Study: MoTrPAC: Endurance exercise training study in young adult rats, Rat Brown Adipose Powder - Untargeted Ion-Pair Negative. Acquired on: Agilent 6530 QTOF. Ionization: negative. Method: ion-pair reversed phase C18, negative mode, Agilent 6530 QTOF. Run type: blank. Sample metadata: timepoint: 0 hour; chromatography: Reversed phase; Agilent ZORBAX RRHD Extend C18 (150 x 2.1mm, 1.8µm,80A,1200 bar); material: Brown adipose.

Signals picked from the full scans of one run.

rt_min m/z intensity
1.28 308.148 1.6e3
1.35 204.943 1.8e3
1.35 260.861 1.3e3
1.38 159.940 1.9e3
1.42 379.053 4.1e3
1.42 297.051 2.6e3
1.42 265.166 2.2e3
1.42 296.185 1.8e3
1.43 214.181 3.5e3
1.43 61.989 3.3e3
1.43 455.040 3.3e3
1.43 485.072 3.0e3
1.43 519.069 2.8e3
1.43 367.098 2.8e3
1.43 505.159 2.7e3
1.43 449.102 2.6e3
1.43 403.069 2.5e3
1.43 237.029 2.5e3
1.43 523.131 2.4e3
1.43 643.060 2.3e3
1.43 384.149 2.1e3
1.43 599.118 2.0e3
1.43 661.030 1.9e3
1.43 359.125 1.8e3
1.43 605.132 1.7e3
1.43 581.145 1.7e3
1.43 441.129 1.6e3
1.43 499.142 1.5e3
1.43 346.296 1.3e3
1.45 543.060 3.9e3
1.45 619.046 3.8e3
1.45 437.067 3.8e3
1.45 132.924 3.5e3
1.45 561.058 3.1e3
1.45 479.052 3.0e3
1.45 601.073 2.9e3
1.45 579.027 2.9e3
1.45 341.153 2.7e3
1.45 567.074 2.2e3
1.45 573.008 2.1e3
1.45 285.095 1.9e3
1.45 701.048 1.9e3
1.45 555.016 1.9e3
1.45 587.163 1.8e3
1.45 399.324 1.5e3
1.45 360.077 1.5e3
1.45 278.074 1.5e3
1.45 625.062 1.4e3
1.45 347.013 1.4e3
1.47 522.973 2.1e3
1.47 655.012 1.9e3
1.47 368.154 1.7e3
1.47 649.076 1.6e3
1.47 703.017 1.6e3
1.47 450.092 1.4e3
1.47 491.003 1.4e3
1.47 596.988 1.3e3
1.47 719.026 1.3e3
1.47 523.021 1.3e3
1.48 115.921 2.1e3
1.48 497.023 2.0e3
1.48 552.946 1.4e3
1.48 574.999 1.4e3
1.50 542.951 1.7e3
1.50 460.946 1.6e3
1.50 982.018 1.6e3
1.50 762.967 1.6e3
1.50 683.074 1.4e3
1.52 448.995 1.7e3
1.53 680.971 2.0e3
1.53 774.928 1.5e3
1.53 491.038 1.4e3
1.55 202.987 1.9e3
1.57 536.915 1.8e3
1.57 716.939 1.8e3
1.57 814.938 1.7e3
1.57 370.917 1.7e3
1.57 756.952 1.5e3
1.57 780.947 1.4e3
1.58 618.920 2.2e3
1.58 245.034 2.1e3
1.58 675.948 1.6e3
1.58 599.957 1.5e3
1.58 127.002 1.5e3
1.60 483.981 1.9e3
1.60 694.908 1.7e3
1.60 682.956 1.6e3
1.60 366.995 1.6e3
1.60 393.969 1.5e3
1.60 548.972 1.3e3
1.60 602.958 1.3e3
1.62 572.836 1.6e3
1.62 740.939 1.6e3
1.62 752.901 1.5e3
1.62 442.972 1.4e3
1.63 692.915 2.2e3
1.63 496.933 1.3e3
1.65 327.038 1.8e3
1.65 438.968 1.6e3
1.65 572.846 1.6e3
1.65 694.902 1.5e3
1.67 430.929 1.6e3
1.67 796.887 1.5e3
1.68 368.917 3.4e3
1.68 734.914 2.2e3
1.68 477.969 1.6e3
1.68 570.923 1.4e3
1.68 454.174 1.3e3
1.68 575.957 1.3e3
1.72 420.998 1.7e3
1.72 472.867 1.6e3
1.72 792.879 1.5e3
1.72 622.978 1.5e3
1.72 620.922 1.4e3
1.73 468.886 2.2e3
1.73 458.927 1.9e3
1.73 540.976 1.8e3
1.73 714.880 1.7e3
1.73 358.954 1.6e3
1.73 458.990 1.6e3
1.73 874.894 1.3e3
1.73 700.920 1.3e3
1.75 587.003 3.8e3
1.75 368.920 2.8e3
1.75 270.942 2.6e3
1.75 410.939 2.4e3
1.75 440.968 2.4e3
1.75 176.988 2.1e3
1.75 669.004 1.9e3
1.75 490.832 1.6e3
1.77 536.905 2.4e3
1.77 704.966 1.4e3
1.78 340.994 4.4e3
1.78 475.056 2.0e3
1.78 744.982 1.8e3
1.78 838.945 1.7e3
1.78 219.978 1.5e3
1.78 557.055 1.4e3
1.78 593.023 1.3e3
1.80 210.923 3.1e3
1.80 393.053 2.7e3
1.80 698.936 2.7e3
1.80 311.050 2.3e3
1.80 438.964 1.9e3
1.80 556.881 1.6e3
1.80 493.025 1.4e3
1.80 754.937 1.3e3
1.80 263.008 1.3e3
1.82 352.946 2.7e3
1.82 522.968 2.5e3
1.82 100.933 2.3e3
1.82 317.981 1.7e3
1.82 672.933 1.6e3
1.82 235.062 1.5e3
1.82 546.868 1.4e3
1.82 751.008 1.4e3
1.82 567.028 1.3e3
1.83 524.972 1.4e3
1.83 633.885 1.3e3
1.85 604.975 2.0e3
1.85 728.846 1.4e3
1.85 347.010 1.3e3
1.85 898.918 1.3e3
1.87 534.918 4.0e3
1.87 630.869 2.4e3
1.87 528.904 2.3e3
1.87 617.919 1.9e3
1.87 563.986 1.5e3
1.87 656.836 1.5e3
1.87 585.002 1.3e3
1.88 760.954 1.7e3
1.88 638.879 1.6e3
1.88 570.923 1.6e3
1.88 292.925 1.3e3
1.90 652.924 2.8e3
1.90 694.906 2.1e3
1.90 678.952 1.9e3
1.90 700.920 1.8e3
1.90 660.940 1.7e3
1.90 238.969 1.7e3
1.90 470.885 1.6e3
1.92 636.880 2.6e3
1.92 772.912 2.4e3
1.92 578.928 2.3e3
1.92 798.957 2.1e3
1.92 502.995 1.8e3
1.92 499.986 1.5e3
1.92 581.988 1.4e3
1.92 502.895 1.4e3
1.92 485.024 1.4e3
1.92 533.919 1.3e3
1.93 464.016 3.5e3
1.93 536.905 3.2e3
1.93 481.987 2.8e3
1.93 514.950 2.7e3
1.93 370.918 2.5e3
1.93 778.922 2.3e3
1.93 820.953 1.9e3
1.93 838.948 1.9e3
1.93 556.871 1.8e3
1.93 636.969 1.7e3
1.93 611.913 1.6e3
1.93 790.940 1.6e3
1.93 483.974 1.6e3
1.93 392.854 1.6e3
1.93 648.844 1.5e3
1.93 782.909 1.3e3
1.95 552.884 3.9e3
1.95 632.888 3.3e3
1.95 692.909 3.2e3
1.95 472.865 3.1e3
1.95 173.013 2.6e3
1.95 456.931 2.4e3
1.95 399.985 2.1e3
1.95 762.961 2.0e3
1.95 744.990 1.9e3
1.95 432.951 1.8e3
1.95 872.881 1.8e3
1.95 780.938 1.7e3
1.95 490.831 1.7e3
1.95 577.939 1.6e3
1.95 858.916 1.4e3
1.95 491.043 1.4e3
1.95 383.986 1.4e3
1.95 732.842 1.3e3
1.95 492.825 1.3e3
1.95 892.905 1.3e3
1.95 814.843 1.3e3
1.97 460.908 3.6e3
1.97 452.916 3.4e3
1.97 608.907 3.0e3
1.97 740.942 2.6e3
1.97 639.976 2.4e3
1.97 790.881 2.3e3
1.97 435.958 2.0e3
1.97 642.962 1.9e3
1.97 409.040 1.8e3
1.97 540.987 1.8e3
1.97 384.920 1.8e3
1.97 496.877 1.7e3
1.97 398.873 1.7e3
1.97 730.848 1.5e3
1.97 750.901 1.5e3
1.97 486.978 1.5e3
1.97 880.954 1.4e3
1.97 860.919 1.3e3
1.97 742.929 1.3e3
1.97 728.837 1.3e3
1.97 738.842 1.3e3
1.98 296.900 4.3e3
1.98 374.927 3.8e3
1.98 674.941 3.7e3
1.98 734.926 3.5e3
1.98 382.013 3.5e3
1.98 410.941 3.4e3
1.98 450.919 3.4e3
1.98 428.932 2.7e3
1.98 878.962 2.7e3
1.98 596.949 2.6e3
1.98 560.882 1.8e3
1.98 672.930 1.7e3
1.98 872.946 1.4e3
1.98 389.969 1.4e3
1.98 533.924 1.3e3
2.00 494.937 3.3e3
2.00 696.923 3.3e3
2.00 218.007 2.9e3
2.00 300.009 2.7e3
2.00 708.880 2.6e3
2.00 600.953 2.6e3
2.00 370.914 2.5e3
2.00 560.966 2.4e3
2.00 756.945 2.3e3
2.00 896.939 2.2e3
2.00 231.978 2.1e3
2.00 553.971 2.1e3
2.00 538.931 2.1e3
2.00 676.939 1.8e3
2.00 448.902 1.8e3
2.00 546.871 1.8e3
2.00 856.918 1.7e3
2.00 652.839 1.6e3
2.00 662.932 1.5e3
2.00 396.974 1.5e3
2.00 496.943 1.5e3
2.00 571.942 1.5e3
2.00 613.915 1.4e3
2.00 553.883 1.3e3
2.02 662.987 4.1e3
2.02 658.941 4.0e3
2.02 716.953 3.4e3
2.02 512.932 3.3e3
2.02 469.030 3.3e3
2.02 626.878 2.4e3
2.02 716.885 2.2e3
2.02 641.972 2.2e3
2.02 517.957 1.9e3
2.02 718.878 1.7e3
2.02 542.913 1.7e3
2.02 656.843 1.6e3
2.02 465.011 1.6e3
2.02 794.882 1.5e3
2.02 602.966 1.5e3
2.02 555.870 1.5e3
2.02 374.892 1.4e3
2.02 595.945 1.3e3
2.03 550.889 4.4e3
2.03 732.930 4.1e3
2.03 518.950 3.6e3
2.03 636.874 3.4e3
2.03 802.976 3.3e3
2.03 650.931 3.3e3
2.03 436.946 3.2e3
2.03 738.947 2.7e3
2.03 375.995 2.4e3
2.03 376.924 2.3e3
2.03 114.934 2.3e3
2.03 474.860 2.0e3
2.03 438.965 1.7e3
2.03 635.962 1.5e3
2.03 776.904 1.5e3
2.03 797.965 1.5e3
2.03 535.919 1.3e3
2.03 570.844 1.3e3
2.03 826.989 1.3e3
2.03 414.928 1.3e3
2.03 812.832 1.3e3
2.05 722.972 3.0e3
2.05 334.976 3.0e3
2.05 594.933 2.9e3
2.05 816.928 2.8e3
2.05 628.873 2.8e3
2.05 690.910 2.6e3
2.05 778.989 2.6e3
2.05 612.903 2.2e3
2.05 804.974 2.2e3
2.05 235.979 2.0e3
2.05 730.835 1.9e3
2.05 622.972 1.8e3
2.05 736.840 1.6e3
2.05 792.888 1.6e3
2.05 672.937 1.6e3
2.05 234.865 1.5e3
2.05 758.942 1.5e3
2.05 818.925 1.4e3
2.05 388.880 1.3e3
2.05 775.918 1.3e3
2.07 696.986 3.7e3
2.07 610.904 3.5e3
2.07 680.960 3.4e3
2.07 634.885 3.3e3
2.07 654.837 2.5e3
2.07 714.887 2.5e3
2.07 416.937 2.3e3
2.07 477.972 2.3e3
2.07 223.020 2.3e3
2.07 478.972 2.1e3
2.07 436.074 2.1e3
2.07 709.021 2.0e3
2.07 446.904 1.9e3
2.07 860.991 1.7e3
2.07 867.008 1.6e3
2.07 483.976 1.6e3
2.07 878.890 1.5e3
2.07 402.975 1.5e3
2.07 460.987 1.4e3
2.07 810.846 1.4e3
2.07 552.951 1.4e3
2.07 272.939 1.4e3
2.07 978.936 1.3e3
2.07 735.930 1.3e3
2.07 492.837 1.3e3
2.08 554.871 4.2e3
2.08 796.961 4.0e3
2.08 614.983 3.7e3
2.08 478.879 3.2e3
2.08 710.879 3.1e3
2.08 572.837 2.2e3
2.08 578.936 2.2e3
2.08 721.978 1.9e3
2.08 854.912 1.8e3
2.08 726.985 1.8e3
2.08 401.979 1.7e3
2.08 657.954 1.7e3
2.08 554.969 1.7e3
2.08 718.887 1.7e3
2.08 898.934 1.6e3
2.08 575.955 1.6e3
2.08 552.942 1.3e3
2.08 542.989 1.3e3
2.10 644.986 3.5e3
2.10 564.985 3.2e3
2.10 774.917 2.4e3
2.10 530.903 2.1e3
2.10 219.978 2.0e3
2.10 470.880 2.0e3
2.10 540.927 1.8e3
2.12 785.006 3.1e3
2.12 814.934 2.7e3
2.12 634.950 2.6e3
